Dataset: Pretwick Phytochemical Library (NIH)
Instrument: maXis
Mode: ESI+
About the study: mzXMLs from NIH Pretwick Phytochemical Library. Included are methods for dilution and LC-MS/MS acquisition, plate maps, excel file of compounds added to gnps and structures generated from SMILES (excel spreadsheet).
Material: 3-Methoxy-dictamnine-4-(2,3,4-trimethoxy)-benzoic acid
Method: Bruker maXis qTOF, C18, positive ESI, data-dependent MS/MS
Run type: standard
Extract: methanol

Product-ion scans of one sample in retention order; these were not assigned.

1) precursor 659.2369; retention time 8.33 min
138.063 | 26
139.125 | 27
151.078 | 30
152.082 | 26
179.071 | 74
184.883 | 40
189.069 | 29
223.146 | 79
225.074 | 93
251.140 | 51
269.149 | 64
321.396 | 29
335.282 | 40
345.284 | 28
353.204 | 49
370.259 | 31
377.200 | 32
477.314 | 35
489.322 | 29
549.336 | 100
550.340 | 35
577.454 | 39
596.862 | 30
599.428 | 47
600.445 | 52
601.438 | 29
656.427 | 28
657.708 | 29

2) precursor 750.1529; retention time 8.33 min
251.090 | 13
252.094 | 6
653.318 | 4
693.348 | 16
695.349 | 12
696.353 | 8
709.379 | 100
710.382 | 43
711.378 | 57
712.381 | 17
747.505 | 9
748.516 | 5

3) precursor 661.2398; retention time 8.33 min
104.139 | 22
151.077 | 23
179.070 | 40
184.886 | 25
197.083 | 19
205.138 | 17
225.073 | 70
271.148 | 17
289.198 | 19
297.193 | 18
353.205 | 19
417.286 | 17
419.207 | 18
437.213 | 38
438.220 | 26
487.315 | 20
489.314 | 22
539.204 | 20
549.336 | 100
550.344 | 34
551.326 | 18
577.445 | 31
587.828 | 19
599.443 | 42
600.443 | 24
601.440 | 24
622.191 | 18
659.453 | 42

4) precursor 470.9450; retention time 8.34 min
98.133 | 12
108.942 | 11
114.040 | 11
116.053 | 28
117.058 | 12
118.060 | 9
128.140 | 13
129.995 | 12
135.005 | 8
138.135 | 11
156.144 | 12
172.114 | 100
173.116 | 24
182.892 | 8
208.079 | 12
233.152 | 11
270.025 | 10
284.134 | 13
286.044 | 13
288.025 | 14
300.993 | 8
327.152 | 10
369.355 | 9
384.061 | 8
387.074 | 10
467.807 | 10
469.237 | 9
469.381 | 15

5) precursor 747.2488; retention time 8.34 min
173.138 | 5
205.087 | 10
251.090 | 20
460.272 | 5
572.385 | 6
575.361 | 5
632.399 | 4
653.319 | 5
685.457 | 5
693.346 | 22
694.351 | 5
695.347 | 4
709.377 | 100
710.382 | 33
711.377 | 17
744.531 | 18
745.540 | 19

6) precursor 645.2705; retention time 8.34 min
121.009 | 72
128.147 | 43
137.014 | 43
139.025 | 26
140.018 | 26
153.005 | 58
154.004 | 26
155.021 | 28
158.970 | 27
159.985 | 34
200.941 | 25
201.017 | 31
226.952 | 51
232.017 | 33
235.052 | 31
244.245 | 39
265.968 | 35
269.848 | 27
347.184 | 27
350.832 | 28
363.175 | 34
371.163 | 35
391.310 | 27
475.285 | 25
476.308 | 29
587.429 | 65
642.413 | 38
642.928 | 100

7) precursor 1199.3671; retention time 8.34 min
219.169 | 52
220.176 | 54
225.070 | 61
361.321 | 100
369.214 | 71
376.176 | 66
390.181 | 71
449.891 | 57
461.855 | 66
469.923 | 52
519.873 | 54
547.043 | 72
651.862 | 66
662.233 | 54
693.986 | 61
704.021 | 74
732.390 | 58
779.849 | 63
787.343 | 57
831.603 | 54
856.588 | 54
874.017 | 65
914.348 | 58
939.592 | 54
940.584 | 54
1135.252 | 66
1141.679 | 57
1195.946 | 55

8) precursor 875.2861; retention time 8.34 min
154.940 | 24
158.970 | 23
172.123 | 52
226.952 | 23
231.116 | 29
232.108 | 22
243.935 | 31
259.094 | 49
260.094 | 40
277.112 | 42
287.086 | 67
288.093 | 29
288.172 | 22
305.101 | 54
316.155 | 25
323.106 | 40
445.263 | 23
471.104 | 27
520.300 | 23
591.288 | 24
704.448 | 45
755.515 | 27
813.645 | 23
815.562 | 100
872.411 | 41
872.621 | 72
873.411 | 45
873.629 | 75

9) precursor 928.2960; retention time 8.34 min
107.959 | 35
118.062 | 41
127.960 | 38
136.133 | 35
158.954 | 38
161.137 | 36
224.148 | 50
242.109 | 38
242.842 | 39
248.168 | 38
253.153 | 35
265.962 | 36
278.163 | 49
298.170 | 42
322.936 | 38
326.173 | 46
344.184 | 61
345.195 | 100
354.159 | 54
390.190 | 52
584.307 | 54
756.468 | 42
775.531 | 58
808.578 | 51
868.581 | 54
869.595 | 57
925.590 | 50
926.645 | 39

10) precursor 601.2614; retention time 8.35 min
106.953 | 82
158.967 | 82
180.983 | 98
181.002 | 74
184.891 | 79
194.999 | 70
214.988 | 79
227.993 | 86
262.871 | 61
265.939 | 77
310.992 | 70
320.779 | 86
384.271 | 75
433.725 | 61
445.270 | 74
479.249 | 67
485.377 | 79
498.728 | 70
508.361 | 89
511.331 | 70
534.321 | 79
545.229 | 67
558.324 | 84
597.523 | 63
597.630 | 70
598.400 | 81
598.897 | 100
598.964 | 68

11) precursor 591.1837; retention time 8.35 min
123.112 | 46
184.891 | 37
211.061 | 39
213.076 | 51
247.084 | 38
249.153 | 44
252.878 | 44
254.723 | 40
269.133 | 51
309.326 | 57
323.884 | 44
326.756 | 43
390.225 | 37
419.249 | 42
430.527 | 40
433.999 | 38
462.780 | 37
479.258 | 100
480.259 | 73
487.334 | 42
515.462 | 40
523.286 | 43
531.359 | 37
556.120 | 40
587.842 | 43
588.400 | 58
588.542 | 55
589.418 | 81

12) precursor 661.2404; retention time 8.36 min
151.077 | 25
179.069 | 33
197.082 | 46
198.085 | 13
207.066 | 30
223.145 | 21
225.075 | 61
226.087 | 22
265.067 | 18
269.157 | 21
325.089 | 15
377.194 | 28
378.192 | 12
390.272 | 17
435.215 | 12
437.214 | 74
438.217 | 14
465.358 | 14
488.307 | 14
489.317 | 19
491.774 | 13
514.582 | 12
549.341 | 100
550.339 | 27
599.434 | 18
601.441 | 25
602.445 | 14
659.518 | 17
